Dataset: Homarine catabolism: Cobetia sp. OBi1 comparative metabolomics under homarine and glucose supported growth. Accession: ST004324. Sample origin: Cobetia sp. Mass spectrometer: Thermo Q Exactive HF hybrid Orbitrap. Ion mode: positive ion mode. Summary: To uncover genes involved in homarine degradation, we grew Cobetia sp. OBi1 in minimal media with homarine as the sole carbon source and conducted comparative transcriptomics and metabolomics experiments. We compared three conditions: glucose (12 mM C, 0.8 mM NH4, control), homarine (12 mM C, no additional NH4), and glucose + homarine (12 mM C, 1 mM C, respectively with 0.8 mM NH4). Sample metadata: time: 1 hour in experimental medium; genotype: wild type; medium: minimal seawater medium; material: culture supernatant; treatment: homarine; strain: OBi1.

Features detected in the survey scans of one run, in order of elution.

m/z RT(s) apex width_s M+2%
219.048 916 3.2e4 14 -
261.018 916 3.0e4 5 -
178.014 919 2.4e4 39 -
171.960 920 2.2e4 55 -
339.265 921 2.3e4 47 -
125.082 924 6.9e4 7 -
145.019 924 2.5e4 57 -
82.053 924 2.5e4 94 -
128.107 924 2.1e4 29 -
221.017 925 1.4e5 234 -
282.970 927 2.3e4 19 -
137.071 927 2.1e4 59 -
95.050 928 3.9e4 5 -
125.082 936 6.1e4 13 -
95.050 936 5.2e4 9 -
60.082 936 2.2e4 32 -
301.068 936 2.0e4 16 -
118.035 938 2.4e4 35 -
94.546 939 7.6e4 28 -
239.977 939 2.5e4 48 -
115.558 939 2.3e4 17 -
80.050 942 1.4e5 22 -
96.056 942 1.0e5 12 -
86.097 942 5.8e4 8 -
167.047 942 5.4e4 93 -
126.078 942 2.7e4 16 -
184.057 942 2.7e4 66 -
219.971 942 2.3e4 10 -
323.057 942 2.0e4 34 -
72.082 943 1.7e5 24 -
120.056 943 5.8e4 8 -
95.050 943 5.4e4 10 -
127.073 943 4.3e4 13 -
85.052 943 3.6e4 5 -
70.041 943 2.9e4 16 -
178.014 943 2.4e4 5 -
136.076 943 2.3e4 35 -
375.939 943 2.1e4 6 -
97.052 944 2.9e4 20 -
320.110 944 2.0e4 5 -
84.081 945 2.5e4 14 -
144.081 945 2.5e4 20 -
319.115 946 2.4e4 31 -
164.128 946 2.3e4 82 -
134.097 946 2.0e4 12 -
84.064 947 1.7e5 22 -
95.044 947 1.0e5 53 -
106.087 947 9.9e4 276 -
129.066 947 2.0e4 22 -
123.056 948 4.3e4 32 -
166.966 949 2.2e4 48 -
121.029 949 2.0e4 70 -
184.170 950 2.1e4 13 -
282.971 951 2.0e4 31 -
148.112 951 2.0e4 22 -
100.076 952 2.1e5 29 -
95.025 953 9.6e4 259 -
72.045 954 2.0e4 26 -
64.017 955 2.0e5 23 -
124.076 955 1.5e5 35 -
186.186 955 2.4e4 40 -
84.064 955 1.5e5 27 -
125.082 955 7.0e4 12 -
234.186 955 2.0e4 37 -
130.159 956 1.9e5 120 -
95.050 956 6.2e4 9 -
319.115 956 2.1e4 65 -
94.546 957 8.3e4 43 -
280.984 957 5.1e4 33 -
125.082 959 6.6e4 11 -
170.118 959 2.0e4 45 -
167.107 960 2.2e4 26 -
192.062 961 2.3e4 83 -
119.061 963 1.7e5 5 -
336.326 963 6.2e4 5 -
91.042 963 5.0e4 5 -
143.082 963 3.9e4 6 -
492.324 963 3.8e4 6 -
202.998 963 3.6e4 8 -
227.870 963 2.4e4 35 -
209.052 963 2.4e4 8 -
134.072 963 2.1e4 11 -
95.050 966 7.0e4 7 -
403.938 966 5.3e4 126 -
140.067 966 2.3e4 78 -
115.095 967 2.1e4 87 -
236.074 967 2.0e4 19 -
143.055 967 2.0e4 60 -
64.017 968 2.0e5 22 -
170.118 968 2.2e4 27 -
216.096 969 2.5e4 28 -
323.057 971 2.0e4 9 -
415.212 973 2.3e4 7 -
95.050 976 5.5e4 7 -
132.102 977 2.8e4 140 -
297.961 979 4.2e4 93 -
274.995 979 3.2e4 19 -
318.988 981 2.0e4 54 -
152.092 982 2.9e4 32 -
105.075 983 2.3e4 93 -
157.980 985 2.1e4 9 -
536.166 987 2.2e4 20 -
85.052 988 3.4e4 16 -
236.074 988 2.4e4 45 -
151.087 988 2.4e4 68 -
112.062 989 1.7e5 19 -
94.546 989 8.3e4 25 -
96.056 989 7.5e4 20 -
69.046 989 6.0e4 33 -
86.097 989 3.6e4 28 -
70.041 989 2.3e4 20 -
106.066 990 2.0e4 13 -
219.048 990 2.0e4 14 -
144.081 990 2.0e4 15 -
120.056 991 3.8e4 20 -
60.067 993 4.9e4 47 -
248.985 993 2.1e4 29 -
98.061 995 2.2e4 52 -
130.098 995 2.1e4 66 -
254.999 995 2.0e4 22 -
283.009 995 2.5e4 50 -
100.076 996 2.1e5 60 -
196.108 996 1.0e5 4 -
95.050 996 6.1e4 19 -
123.056 996 3.8e4 42 -
109.102 997 2.2e4 73 -
129.103 997 2.1e4 36 -
84.064 998 1.7e5 45 -
95.069 998 8.7e4 80 -
419.316 999 1.0e5 6 -
505.401 999 9.5e4 5 -
405.300 999 8.5e4 6 -
461.363 999 5.8e4 5 -
449.338 999 5.4e4 11 -
433.332 999 4.4e4 5 -
436.343 999 4.0e4 6 -
135.077 999 2.1e4 11 -
101.080 999 2.1e4 6 -
492.324 999 2.1e4 77 -
133.097 1000 2.7e4 36 -
140.986 1001 2.8e4 22 -
100.113 1002 1.4e5 19 -
241.155 1002 2.1e4 15 -
205.991 1002 2.0e4 26 -
94.546 1004 8.4e4 15 -
165.064 1004 5.1e4 9 -
178.123 1004 2.3e4 187 -
144.102 1004 2.2e4 12 -
118.087 1008 1.5e5 70 -
274.998 1008 2.8e4 59 -
215.974 1008 2.0e4 25 -
95.050 1009 5.8e4 11 -
281.971 1010 4.6e4 162 -
164.137 1010 2.4e4 63 -
214.983 1010 2.0e4 13 -
227.868 1011 2.2e4 33 -
114.067 1013 2.4e4 62 -
239.977 1013 2.2e4 131 -
165.051 1014 5.3e4 12 -
160.004 1014 2.0e4 33 -
98.061 1015 2.0e4 9 -
165.991 1019 2.7e4 63 -
154.948 1019 2.2e4 16 -
184.030 1020 3.0e4 80 -
164.128 1021 2.4e4 50 -
94.547 1021 7.0e4 23 -
94.547 1024 7.6e4 11 -
136.087 1024 2.7e4 71 -
227.872 1024 2.0e4 18 -
100.088 1025 1.2e5 121 -
137.071 1025 1.1e5 34 -
219.048 1026 2.0e4 27 -
378.955 1028 2.0e4 33 -
303.960 1029 2.1e4 6 -
223.977 1031 2.1e4 6 -
61.041 1033 2.0e5 8 -
95.050 1034 6.0e4 7 -
161.999 1035 2.0e4 39 -
180.003 1035 4.7e4 178 -
438.998 1036 2.0e4 81 -
134.072 1037 2.3e4 20 -
318.301 1037 2.1e4 7 -
91.042 1037 2.0e4 46 -
196.108 1038 2.0e5 4 -
449.338 1038 1.6e5 3 -
461.363 1038 1.4e5 6 -
94.546 1038 7.7e4 13 -
151.097 1038 5.4e4 5 -
123.081 1038 2.1e4 84 -
152.082 1039 2.1e4 29 -
112.062 1040 1.5e5 6 -
95.050 1040 7.4e4 4 -
96.056 1040 6.0e4 20 -
120.056 1040 3.3e4 14 -
126.078 1040 2.2e4 25 -
354.099 1041 3.3e4 35 -
85.052 1041 2.8e4 5 -
98.995 1041 2.6e4 134 -
227.875 1041 2.3e4 32 -
418.056 1042 2.7e4 11 -
203.028 1042 2.4e4 51 -
144.081 1042 2.1e4 18 -
319.115 1042 2.0e4 56 -
138.066 1043 2.6e4 73 -
106.066 1043 2.1e4 16 -
260.022 1043 2.0e4 22 -
340.084 1044 2.5e4 32 -
112.062 1045 9.6e4 22 -
153.091 1045 2.3e4 132 -
107.061 1045 2.2e4 48 -
95.050 1048 7.6e4 19 -
359.139 1048 3.1e4 65 -
167.107 1048 2.1e4 67 -
143.055 1050 2.0e4 34 -
73.066 1051 2.2e4 129 -
414.964 1054 2.1e4 13 -
196.108 1056 1.6e5 4 -
195.088 1056 9.1e4 4 -
94.546 1056 7.9e4 15 -
143.082 1056 2.6e4 11 -
106.053 1056 2.2e4 51 -
241.155 1056 2.1e4 38 -
145.097 1056 2.1e4 30 -
165.064 1057 7.5e4 7 -
172.153 1057 2.4e4 77 -
171.092 1057 2.4e4 5 -
261.018 1058 2.4e4 59 -
158.986 1059 4.2e4 173 -
283.009 1059 3.1e4 146 -
101.108 1060 2.1e4 16 -
154.948 1060 2.1e4 8 -
151.097 1061 9.5e4 3 -
195.123 1061 8.9e4 5 -
336.326 1061 5.4e4 7 -
343.296 1061 4.5e4 5 -
288.290 1061 2.4e4 46 -
140.067 1061 2.4e4 29 -
234.186 1061 2.6e4 50 -
128.107 1061 2.2e4 16 -
114.067 1061 2.2e4 17 -
230.248 1061 2.1e4 17 -
227.872 1062 2.2e4 64 -
80.050 1063 1.3e5 26 -
166.966 1063 2.5e4 31 -
396.971 1065 2.2e4 13 -
192.062 1066 2.3e4 20 -
178.123 1066 2.2e4 61 -
178.986 1067 1.3e5 264 -
95.050 1067 7.8e4 6 -
392.040 1067 3.6e4 7 -
190.957 1067 2.1e4 29 -
249.981 1068 2.4e4 7 -
200.969 1068 2.2e4 8 -
439.995 1068 2.2e4 33 -
84.064 1069 1.4e5 87 -
149.082 1070 2.0e4 4 -
208.021 1071 2.2e4 29 -
558.049 1072 3.7e4 14 -
100.076 1073 1.8e5 6 -
94.546 1073 9.8e4 30 -
180.982 1073 6.2e4 245 -
66.035 1073 2.1e4 34 -
461.363 1074 1.9e5 3 -
350.327 1074 1.9e5 3 -
438.380 1074 1.6e5 3 -
433.332 1074 1.5e5 3 -
436.343 1074 1.3e5 3 -
424.364 1074 1.1e5 3 -
408.369 1074 9.7e4 3 -
492.405 1074 7.4e4 3 -
151.097 1074 5.4e4 5 -
195.123 1074 5.4e4 6 -
336.326 1074 4.9e4 4 -
279.159 1074 4.4e4 6 -
121.029 1074 4.3e4 5 -
299.258 1074 4.2e4 4 -
186.186 1074 2.4e4 102 -
107.086 1074 2.1e4 13 -
536.166 1074 2.1e4 93 -
415.212 1075 2.1e4 69 -
219.971 1075 2.0e4 42 -
207.018 1076 1.8e5 254 -
109.102 1076 2.3e4 50 -
220.920 1076 2.0e4 41 -
193.002 1077 1.6e5 215 -
139.988 1080 1.3e5 161 -
117.066 1080 2.0e4 8 -
156.991 1081 9.8e4 240 -
209.013 1081 7.6e4 230 -
100.076 1082 1.9e5 36 -
169.002 1082 4.1e4 97 -
289.010 1082 3.8e4 29 -
203.028 1082 2.3e4 13 -
114.067 1082 2.0e4 60 -
145.986 1082 2.0e4 23 -
181.015 1083 6.8e4 153 -
95.050 1083 6.5e4 9 -
337.940 1083 2.3e4 47 -
198.009 1084 4.5e4 139 -
211.170 1084 2.2e4 24 -
184.029 1086 2.0e4 15 -
120.056 1087 2.5e4 25 -
523.896 1087 2.0e4 23 -
234.186 1089 2.1e4 52 -
123.056 1090 3.6e4 13 -
162.929 1090 2.2e4 27 -
419.316 1091 1.4e5 5 -
505.401 1091 9.1e4 6 -
137.984 1091 6.3e4 88 -
94.547 1091 5.5e4 11 -
100.088 1092 1.8e5 76 -
461.363 1092 7.2e4 6 -
165.064 1092 4.9e4 8 -
436.343 1092 4.7e4 6 -
492.405 1092 2.8e4 6 -
173.993 1092 2.1e4 144 -
141.984 1093 5.5e4 202 -
533.327 1093 4.2e4 4 -
299.258 1093 2.5e4 8 -
171.092 1094 2.1e4 36 -
542.941 1094 2.0e4 12 -
346.950 1095 2.1e4 15 -
114.559 1097 9.1e4 311 -
184.170 1098 2.1e4 10 -
135.077 1099 2.1e4 7 -
223.977 1100 2.4e4 24 -
71.061 1101 1.4e5 199 -
164.137 1101 2.1e4 38 -
94.546 1102 7.9e4 21 -
396.970 1104 2.3e4 7 -
157.980 1104 2.1e4 21 -
194.998 1104 7.0e4 221 -
161.999 1105 2.2e4 41 -
196.108 1106 2.0e5 4 -
95.044 1106 1.1e5 146 -
419.316 1106 9.7e4 5 -
405.300 1106 8.0e4 5 -
449.338 1106 7.0e4 5 -
61.049 1106 6.6e4 147 -
143.082 1106 3.0e4 12 -
214.181 1106 2.1e4 5 -
198.017 1106 2.0e4 85 -
67.042 1107 2.3e4 24 -
254.999 1107 2.3e4 19 -
183.010 1108 2.7e4 200 -
200.968 1108 2.2e4 14 -
115.095 1108 2.1e4 55 -
112.062 1110 1.9e5 17 -
96.056 1110 8.0e4 14 -
268.993 1110 7.2e4 154 -
95.050 1110 6.8e4 12 -
85.052 1110 3.4e4 8 -
214.983 1110 2.8e4 21 -
107.061 1110 2.7e4 28 -
152.082 1110 2.2e4 25 -
80.050 1111 1.6e5 28 -
86.097 1111 3.1e4 10 -
70.041 1111 2.3e4 21 -
72.045 1111 2.0e4 20 -
144.081 1111 2.0e4 8 -
171.092 1112 2.5e4 12 -
301.068 1112 2.1e4 26 -
184.057 1113 3.0e4 54 -
129.103 1114 2.3e4 91 -
100.113 1115 1.5e5 128 -
94.546 1115 7.5e4 14 -
84.081 1116 2.0e4 32 -
95.050 1117 8.1e4 14 -
186.953 1117 2.7e4 65 -
211.170 1117 2.1e4 60 -
115.087 1118 9.7e4 17 -
162.929 1118 2.0e4 39 -
319.115 1119 2.3e4 63 -
84.064 1120 1.5e5 21 -
139.087 1120 2.0e4 44 -
311.966 1120 2.1e4 18 -
274.998 1122 3.0e4 52 -
227.871 1122 2.3e4 15 -
290.975 1123 4.5e4 103 -
247.166 1123 3.6e4 38 -
154.050 1123 2.1e4 7 -
136.087 1124 2.5e4 43 -
396.970 1124 2.3e4 53 -
178.083 1124 2.0e4 32 -
94.546 1125 7.3e4 10 -
261.076 1127 2.2e4 95 -
100.087 1129 1.8e5 23 -
449.338 1129 1.4e5 5 -
151.097 1129 5.2e4 4 -
121.029 1129 2.5e4 14 -
139.050 1129 2.0e4 37 -
200.968 1129 2.0e4 13 -
286.249 1129 2.0e4 47 -
288.254 1129 2.0e4 6 -
186.186 1130 3.0e4 48 -
171.092 1130 2.1e4 6 -
140.082 1131 5.2e4 17 -
181.998 1131 2.4e4 35 -
101.072 1132 1.4e5 295 -
195.088 1133 5.5e4 25 -
